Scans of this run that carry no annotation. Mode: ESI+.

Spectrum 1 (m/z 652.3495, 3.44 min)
[88.114, 16] [557.165, 3] [567.380, 3] [590.360, 4] [635.358, 13] [652.352, 100]

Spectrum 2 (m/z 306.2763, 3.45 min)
[69.036, 2] [73.074, 3] [84.078, 4] [88.114, 6] [113.059, 21] [137.055, 6] [171.142, 8] [192.979, 7] [228.966, 9] [246.080, 7] [271.149, 6] [306.274, 100]

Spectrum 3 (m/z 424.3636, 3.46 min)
[89.062, 7] [133.085, 19] [177.109, 7] [239.147, 63] [323.222, 7] [407.331, 27] [424.361, 100]

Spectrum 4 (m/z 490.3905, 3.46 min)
[83.090, 4] [88.115, 3] [100.114, 36] [149.022, 2] [455.338, 6] [473.181, 3] [490.386, 100]

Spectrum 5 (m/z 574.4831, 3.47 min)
[104.108, 12] [133.104, 4] [277.214, 11] [279.228, 15] [296.216, 6] [302.213, 5] [369.335, 21] [437.329, 4] [460.343, 6] [515.311, 100] [521.432, 10] [539.444, 20] [556.436, 8] [557.455, 97]

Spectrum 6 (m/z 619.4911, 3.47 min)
[88.114, 4] [89.119, 1] [184.072, 2] [337.225, 1] [339.252, 16] [601.463, 1] [619.488, 100]

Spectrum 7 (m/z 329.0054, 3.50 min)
[98.985, 100] [174.987, 19] [176.987, 23] [251.000, 22] [253.005, 40] [310.838, 10] [311.298, 5] [329.005, 72]

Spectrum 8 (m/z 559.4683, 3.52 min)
[59.061, 1] [429.370, 4] [523.432, 2] [523.456, 4] [559.474, 100]

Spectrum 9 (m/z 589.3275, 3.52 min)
[59.064, 15] [589.324, 100]

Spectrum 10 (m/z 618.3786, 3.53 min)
[88.113, 30] [354.088, 2] [559.154, 6] [573.309, 4] [577.197, 6] [618.381, 100]

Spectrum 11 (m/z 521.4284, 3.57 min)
[59.061, 100] [179.102, 25] [184.068, 28] [184.073, 28] [324.228, 17] [381.291, 9] [417.338, 9] [461.263, 30] [461.277, 50] [461.318, 30] [468.275, 40] [504.250, 31] [504.308, 47] [504.329, 10]

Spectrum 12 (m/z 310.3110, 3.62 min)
[69.073, 4] [123.111, 5] [209.122, 8] [227.142, 4] [237.107, 10] [250.140, 4] [251.127, 14] [265.177, 5] [275.274, 8] [293.177, 72] [293.201, 20] [293.246, 4] [293.278, 19] [310.311, 100]

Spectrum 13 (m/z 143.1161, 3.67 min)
[59.063, 25] [60.047, 6] [83.050, 1] [84.083, 23] [101.108, 40] [102.093, 21] [143.118, 100]

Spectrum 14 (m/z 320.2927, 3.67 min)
[97.063, 5] [98.976, 4] [115.081, 5] [123.079, 6] [140.003, 3] [200.058, 15] [219.073, 4] [260.143, 3] [320.292, 100]

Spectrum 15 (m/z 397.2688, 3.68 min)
[285.170, 2] [323.223, 9] [323.240, 8] [337.239, 14] [337.253, 9] [397.272, 100]

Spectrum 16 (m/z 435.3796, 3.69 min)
[212.076, 10] [306.120, 1] [323.221, 4] [323.237, 3] [375.051, 4] [418.153, 2] [435.378, 100]

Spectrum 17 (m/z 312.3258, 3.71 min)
[57.070, 1] [101.063, 1] [183.106, 1] [210.115, 2] [211.105, 3] [216.928, 1] [256.266, 22] [295.197, 2] [295.209, 3] [295.226, 6] [312.324, 100]

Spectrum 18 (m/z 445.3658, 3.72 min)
[147.019, 14] [147.115, 4] [149.063, 3] [167.070, 5] [239.022, 4] [289.218, 4] [324.987, 3] [361.103, 9] [403.339, 5] [417.166, 12] [427.355, 4] [427.370, 7] [428.362, 6] [445.364, 100]

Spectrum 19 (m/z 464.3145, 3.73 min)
[57.076, 3] [74.098, 39] [123.113, 5] [171.133, 6] [181.021, 5] [181.032, 6] [207.032, 3] [341.026, 7] [405.253, 3] [423.321, 48] [446.398, 3] [447.291, 100] [447.380, 7] [464.316, 27]

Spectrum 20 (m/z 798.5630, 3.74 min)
[149.024, 5] [184.073, 20] [391.285, 20] [762.548, 5] [780.553, 100] [798.559, 51]

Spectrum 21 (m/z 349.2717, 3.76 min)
[98.991, 1] [149.029, 2] [245.051, 3] [254.902, 3] [265.168, 7] [266.119, 5] [277.889, 2] [286.909, 2] [296.913, 13] [314.921, 6] [314.930, 5] [331.947, 9] [332.027, 1] [349.269, 100]

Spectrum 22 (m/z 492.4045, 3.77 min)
[60.082, 4] [101.111, 5] [102.128, 100] [149.020, 4] [251.047, 9] [307.108, 19] [363.173, 43] [369.016, 3] [397.079, 4] [419.229, 26] [433.277, 13] [475.299, 58] [475.380, 4] [492.404, 55]

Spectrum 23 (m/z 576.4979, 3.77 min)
[279.232, 33] [461.370, 5] [523.451, 8] [541.436, 4] [541.465, 9] [559.312, 3] [559.471, 100] [576.490, 96]

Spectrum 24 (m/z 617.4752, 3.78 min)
[59.066, 1] [319.202, 1] [319.228, 3] [321.233, 3] [337.225, 2] [558.173, 6] [617.470, 100]

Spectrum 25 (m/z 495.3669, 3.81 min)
[323.361, 7] [337.249, 4] [341.362, 9] [383.255, 7] [391.353, 3] [413.265, 100] [421.366, 10] [435.247, 3] [449.356, 3] [449.383, 3] [467.384, 6] [477.363, 12] [478.187, 5] [495.369, 73]

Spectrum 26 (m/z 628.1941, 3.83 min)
[207.032, 7] [223.064, 23] [266.999, 20] [281.051, 19] [297.083, 7] [341.019, 17] [355.071, 91] [371.101, 100] [429.089, 16] [445.119, 24] [593.160, 6] [611.171, 5] [628.194, 63]

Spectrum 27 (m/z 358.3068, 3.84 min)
[88.113, 2] [165.083, 3] [215.026, 2] [256.964, 3] [299.158, 2] [313.134, 3] [313.147, 5] [341.096, 60] [341.344, 2] [358.306, 100]

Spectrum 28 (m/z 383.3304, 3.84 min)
[59.066, 7] [81.073, 3] [112.921, 3] [156.099, 3] [199.154, 6] [239.178, 5] [310.309, 3] [322.996, 4] [323.219, 13] [325.272, 4] [341.234, 6] [365.342, 7] [366.349, 4] [383.331, 100]

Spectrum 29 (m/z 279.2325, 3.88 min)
[88.113, 4] [98.976, 100] [149.023, 47] [158.997, 58] [159.032, 71] [201.046, 27] [205.086, 5] [219.018, 6] [219.053, 20] [219.089, 20] [279.229, 5]

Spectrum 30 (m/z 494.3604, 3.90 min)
[59.064, 2] [104.074, 1] [149.023, 1] [229.000, 1] [322.349, 21] [340.358, 17] [420.331, 2] [421.250, 1] [459.374, 2] [459.421, 1] [476.346, 15] [477.205, 3] [477.215, 5] [494.361, 100]

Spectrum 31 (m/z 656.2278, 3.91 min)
[371.092, 3] [371.116, 2] [413.264, 2] [445.123, 1] [515.365, 1] [583.254, 2] [593.164, 2] [638.188, 2] [639.327, 9] [656.227, 100]

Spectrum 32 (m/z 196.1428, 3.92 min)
[55.948, 10] [69.960, 8] [113.952, 72] [154.100, 6] [154.980, 100] [196.140, 34]

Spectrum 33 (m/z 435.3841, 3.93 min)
[59.061, 6] [183.047, 31] [184.078, 8] [347.273, 29] [352.197, 47] [417.365, 71] [418.177, 24] [435.378, 100]

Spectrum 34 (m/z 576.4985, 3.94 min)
[279.232, 66] [447.349, 3] [523.450, 5] [541.461, 10] [559.470, 100] [576.496, 91]

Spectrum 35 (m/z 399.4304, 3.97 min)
[57.071, 12] [74.096, 20] [88.113, 40] [101.100, 12] [124.994, 4] [143.010, 12] [199.070, 62] [203.064, 42] [299.159, 100] [354.341, 15]

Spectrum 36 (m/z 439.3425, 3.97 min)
[127.076, 15] [149.130, 51] [179.139, 26] [185.125, 9] [231.214, 49] [315.297, 69] [317.313, 34] [333.315, 100] [343.292, 48] [351.305, 54] [351.330, 78] [361.319, 61] [379.326, 38] [395.347, 13]

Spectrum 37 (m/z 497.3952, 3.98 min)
[59.064, 18] [88.112, 1] [184.076, 7] [413.268, 5] [415.270, 17] [415.287, 4] [479.321, 1] [479.342, 6] [497.390, 100]

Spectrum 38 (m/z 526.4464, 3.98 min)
[88.113, 68] [341.175, 3] [341.188, 2] [526.444, 100]

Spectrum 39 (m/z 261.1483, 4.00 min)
[98.976, 100] [140.005, 33] [141.006, 14] [141.015, 14] [142.038, 29] [159.035, 15] [159.045, 15] [160.034, 23] [201.063, 66] [201.095, 11] [219.062, 12] [220.095, 12] [244.147, 25] [261.147, 20]

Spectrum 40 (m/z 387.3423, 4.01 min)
[59.066, 4] [81.071, 3] [85.070, 21] [173.124, 13] [215.138, 6] [327.080, 63] [328.179, 12] [369.337, 100] [370.329, 6] [387.344, 22]

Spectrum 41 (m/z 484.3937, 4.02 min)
[284.180, 3] [424.319, 12] [431.395, 12] [484.395, 100]

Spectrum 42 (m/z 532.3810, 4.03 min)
[83.084, 2] [133.067, 3] [142.098, 13] [143.011, 6] [313.265, 9] [361.313, 20] [413.282, 5] [515.344, 12] [532.385, 100]

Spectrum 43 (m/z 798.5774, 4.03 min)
[149.023, 22] [167.034, 5] [184.073, 23] [261.148, 4] [279.161, 9] [391.284, 98] [780.552, 100] [798.566, 67]

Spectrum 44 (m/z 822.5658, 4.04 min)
[184.073, 21] [804.553, 100] [822.560, 86]

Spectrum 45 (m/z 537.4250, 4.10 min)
[59.063, 21] [337.206, 2] [477.318, 3] [477.338, 2] [535.690, 1] [537.426, 100]

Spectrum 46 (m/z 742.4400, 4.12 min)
[184.078, 2] [219.173, 18] [220.096, 7] [263.101, 3] [306.110, 10] [413.272, 1] [414.282, 1] [524.275, 11] [619.386, 1] [627.509, 1] [638.182, 1] [641.281, 2] [707.514, 1] [742.445, 100]

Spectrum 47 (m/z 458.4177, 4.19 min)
[88.114, 90] [132.138, 8] [156.036, 5] [173.037, 5] [285.169, 3] [339.324, 14] [373.352, 5] [381.342, 6] [391.375, 5] [397.296, 3] [398.295, 49] [423.404, 5] [441.253, 3] [458.418, 100]

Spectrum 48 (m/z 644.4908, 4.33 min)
[89.063, 2] [133.086, 3] [177.114, 4] [219.177, 2] [309.199, 1] [371.237, 4] [415.253, 1] [426.246, 1] [459.273, 10] [459.291, 4] [467.366, 2] [609.471, 3] [627.464, 3] [644.495, 100]

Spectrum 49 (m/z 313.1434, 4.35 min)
[91.055, 83] [149.024, 100] [205.084, 39] [294.922, 9] [313.141, 55]

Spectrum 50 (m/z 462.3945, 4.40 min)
[137.095, 5] [165.095, 12] [166.089, 5] [177.053, 14] [178.996, 11] [191.097, 5] [203.106, 11] [427.255, 37] [427.307, 7] [427.359, 7] [427.381, 5] [444.350, 13] [444.377, 100] [445.270, 5]

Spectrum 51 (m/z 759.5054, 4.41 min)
[177.126, 14] [184.072, 47] [185.074, 10] [219.173, 67] [741.570, 5] [742.456, 3] [742.481, 5] [742.493, 3] [759.510, 100]

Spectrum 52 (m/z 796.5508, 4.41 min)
[184.073, 9] [613.480, 13] [737.472, 17] [778.536, 35] [796.544, 100]

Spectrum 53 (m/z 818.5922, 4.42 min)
[124.998, 1] [184.072, 11] [635.460, 3] [635.479, 2] [718.516, 1] [759.424, 1] [759.456, 6] [800.579, 17] [818.584, 100]

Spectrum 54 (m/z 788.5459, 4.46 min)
[184.072, 12] [306.282, 1] [383.255, 1] [451.262, 1] [451.374, 3] [513.338, 1] [610.408, 1] [770.561, 10] [788.546, 100]

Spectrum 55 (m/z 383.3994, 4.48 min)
[59.061, 2] [84.084, 1] [88.117, 2] [157.098, 2] [175.108, 1] [219.208, 2] [309.313, 3] [324.191, 2] [325.280, 2] [325.297, 3] [338.341, 14] [365.330, 2] [366.228, 6] [383.399, 100]

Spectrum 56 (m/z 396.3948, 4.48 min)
[59.063, 100] [338.339, 6] [379.348, 4] [396.396, 83]

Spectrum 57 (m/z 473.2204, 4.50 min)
[147.019, 11] [147.116, 4] [165.030, 4] [210.991, 3] [229.000, 4] [305.035, 5] [361.097, 11] [417.159, 100] [473.223, 45]

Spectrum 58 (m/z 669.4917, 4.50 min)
[59.064, 1] [146.979, 1] [279.092, 5] [486.427, 18] [584.461, 2] [610.418, 27] [669.490, 100]

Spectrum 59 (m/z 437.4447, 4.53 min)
[55.059, 11] [100.112, 100] [149.023, 60] [279.164, 14] [317.180, 16] [318.182, 22] [377.284, 27] [377.297, 18] [392.288, 60] [419.385, 21] [420.170, 76] [420.312, 27] [420.325, 25] [437.443, 90]

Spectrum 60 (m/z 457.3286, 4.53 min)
[291.099, 3] [397.292, 19] [457.326, 100]

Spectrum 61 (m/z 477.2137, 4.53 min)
[159.080, 3] [213.163, 5] [215.143, 13] [223.051, 18] [243.176, 5] [271.206, 20] [279.115, 31] [305.034, 15] [335.177, 59] [361.096, 44] [417.159, 100] [477.220, 6]

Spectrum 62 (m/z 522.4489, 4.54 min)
[88.115, 46] [104.107, 6] [132.140, 100] [184.074, 64] [409.346, 11] [445.376, 6] [477.232, 6] [487.361, 37] [487.392, 25] [504.336, 6] [504.360, 31] [505.408, 19] [505.446, 6]

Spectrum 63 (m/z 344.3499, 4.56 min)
[98.985, 9] [153.072, 3] [174.993, 9] [215.027, 6] [233.035, 5] [251.000, 12] [327.007, 25] [327.077, 100] [327.204, 8] [344.347, 81]

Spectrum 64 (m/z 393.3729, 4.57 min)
[57.072, 6] [67.058, 5] [109.102, 40] [149.022, 100] [150.025, 88] [151.026, 64] [167.033, 13] [168.039, 18] [169.037, 14] [185.961, 4] [262.151, 6] [263.148, 5] [281.165, 6] [393.367, 32]

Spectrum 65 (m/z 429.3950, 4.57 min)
[57.076, 3] [67.056, 15] [69.074, 4] [81.072, 5] [88.115, 3] [109.101, 89] [127.111, 13] [165.092, 10] [181.002, 5] [249.250, 6] [267.273, 6] [393.371, 75] [411.381, 100] [429.390, 26]

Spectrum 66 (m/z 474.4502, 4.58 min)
[147.020, 9] [165.031, 4] [229.002, 3] [361.099, 3] [362.100, 8] [417.158, 22] [418.163, 100]

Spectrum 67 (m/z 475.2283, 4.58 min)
[147.020, 9] [147.115, 6] [148.023, 4] [165.033, 4] [223.052, 5] [271.208, 4] [279.113, 5] [335.179, 5] [361.093, 5] [362.097, 5] [417.162, 16] [418.163, 22] [419.165, 100] [475.225, 54]

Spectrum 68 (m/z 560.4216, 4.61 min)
[88.114, 27] [543.448, 5] [560.421, 100]

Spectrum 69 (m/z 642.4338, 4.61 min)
[119.086, 4] [239.239, 6] [385.297, 14] [487.338, 7] [505.352, 24] [509.173, 4] [512.195, 9] [513.194, 15] [568.264, 3] [569.261, 12] [621.304, 6] [625.320, 100] [625.410, 32] [642.438, 23]

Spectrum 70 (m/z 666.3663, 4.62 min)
[453.123, 3] [509.185, 12] [565.247, 8] [621.310, 100] [666.369, 95]

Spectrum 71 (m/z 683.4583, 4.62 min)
[279.117, 3] [454.126, 3] [455.126, 4] [509.190, 3] [510.189, 9] [511.190, 15] [566.255, 5] [567.256, 12] [622.313, 17] [623.317, 100] [683.465, 7]

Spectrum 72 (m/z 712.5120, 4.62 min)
[88.116, 40] [89.120, 10] [509.192, 24] [621.309, 55] [643.308, 43] [644.300, 45] [694.347, 11] [694.365, 58] [712.518, 100]

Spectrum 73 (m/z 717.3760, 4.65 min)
[97.076, 42] [184.074, 12] [317.185, 4] [478.316, 2] [616.196, 2] [621.299, 2] [622.316, 4] [643.287, 3] [717.378, 100]

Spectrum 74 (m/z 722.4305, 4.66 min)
[102.128, 19] [509.185, 7] [565.245, 6] [621.309, 100] [722.421, 83]

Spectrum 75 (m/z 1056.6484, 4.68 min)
[509.181, 5] [565.247, 9] [621.310, 100] [638.338, 36] [1056.654, 11]

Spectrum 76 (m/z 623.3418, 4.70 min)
[223.051, 17] [224.055, 12] [272.210, 9] [279.114, 10] [280.119, 13] [281.122, 7] [336.180, 12] [337.183, 9] [454.126, 20] [455.130, 25] [510.189, 50] [511.192, 100] [566.251, 19] [567.255, 77]

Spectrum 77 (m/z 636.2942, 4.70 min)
[184.072, 6] [509.184, 22] [509.204, 8] [565.253, 40] [619.266, 8] [619.291, 30] [621.308, 100] [621.328, 20] [622.323, 5]

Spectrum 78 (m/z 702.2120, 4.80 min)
[207.034, 5] [223.063, 10] [266.998, 13] [281.050, 17] [297.082, 8] [341.015, 25] [355.070, 50] [371.103, 47] [429.091, 40] [445.121, 34] [643.295, 34] [644.296, 100] [667.180, 12] [702.211, 100]

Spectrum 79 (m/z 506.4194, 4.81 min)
[88.114, 73] [404.368, 4] [428.385, 3] [446.367, 11] [489.305, 3] [506.423, 100]

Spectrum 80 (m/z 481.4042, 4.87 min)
[138.066, 4] [167.074, 6] [190.124, 4] [337.339, 5] [338.347, 6] [386.356, 4] [403.342, 3] [404.358, 26] [418.375, 8] [428.363, 11] [446.371, 100] [464.382, 62] [481.409, 42]

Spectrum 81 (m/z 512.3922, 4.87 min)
[133.087, 24] [177.113, 17] [327.203, 97] [335.343, 22] [375.324, 45] [379.350, 19] [407.355, 78] [409.332, 19] [417.336, 34] [419.356, 92] [421.373, 23] [435.345, 100] [449.363, 26] [495.373, 72]

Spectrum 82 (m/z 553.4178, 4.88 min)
[59.063, 14] [59.076, 2] [184.072, 1] [197.083, 1] [287.118, 3] [490.455, 3] [493.248, 4] [500.453, 4] [535.404, 1] [553.421, 100]

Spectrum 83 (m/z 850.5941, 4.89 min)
[184.074, 18] [832.584, 99] [850.589, 100]

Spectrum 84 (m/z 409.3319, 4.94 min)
[149.023, 97] [150.026, 72] [165.089, 22] [167.034, 14] [168.036, 11] [177.093, 12] [179.107, 12] [201.132, 13] [251.169, 15] [265.179, 15] [280.162, 20] [391.337, 12] [392.286, 76] [409.334, 100]

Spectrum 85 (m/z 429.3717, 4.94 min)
[88.112, 6] [165.091, 46] [205.133, 9] [319.194, 8] [371.161, 11] [383.328, 16] [411.362, 3] [429.371, 100]

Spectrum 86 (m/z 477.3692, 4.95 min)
[59.064, 100] [88.115, 8] [179.063, 9] [305.038, 8] [335.181, 8] [361.092, 4] [427.360, 18] [445.359, 51] [460.277, 19]

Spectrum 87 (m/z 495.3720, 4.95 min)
[99.044, 4] [115.042, 6] [125.062, 20] [153.053, 17] [169.054, 4] [381.335, 8] [391.349, 17] [413.267, 36] [419.354, 100] [435.339, 9]

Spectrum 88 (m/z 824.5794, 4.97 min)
[184.073, 22] [641.515, 3] [765.498, 4] [806.567, 100] [824.574, 99]

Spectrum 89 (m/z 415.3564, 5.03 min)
[85.073, 5] [88.116, 6] [119.085, 5] [135.082, 5] [151.074, 55] [177.091, 19] [191.106, 18] [205.120, 18] [219.128, 8] [295.198, 7] [341.310, 6] [355.109, 8] [397.366, 6] [415.358, 100]

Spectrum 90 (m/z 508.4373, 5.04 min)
[74.098, 1] [81.072, 1] [88.119, 9] [89.116, 5] [104.107, 1] [118.125, 17] [448.261, 8] [463.375, 13] [491.386, 18] [508.438, 100]

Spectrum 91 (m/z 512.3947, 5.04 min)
[89.062, 28] [133.091, 20] [327.205, 95] [375.324, 22] [379.360, 28] [381.352, 17] [391.374, 26] [399.317, 33] [407.361, 47] [417.340, 25] [421.370, 24] [435.348, 100] [449.380, 25] [495.362, 24]

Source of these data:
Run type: pooled QC
Method: positive mode
Data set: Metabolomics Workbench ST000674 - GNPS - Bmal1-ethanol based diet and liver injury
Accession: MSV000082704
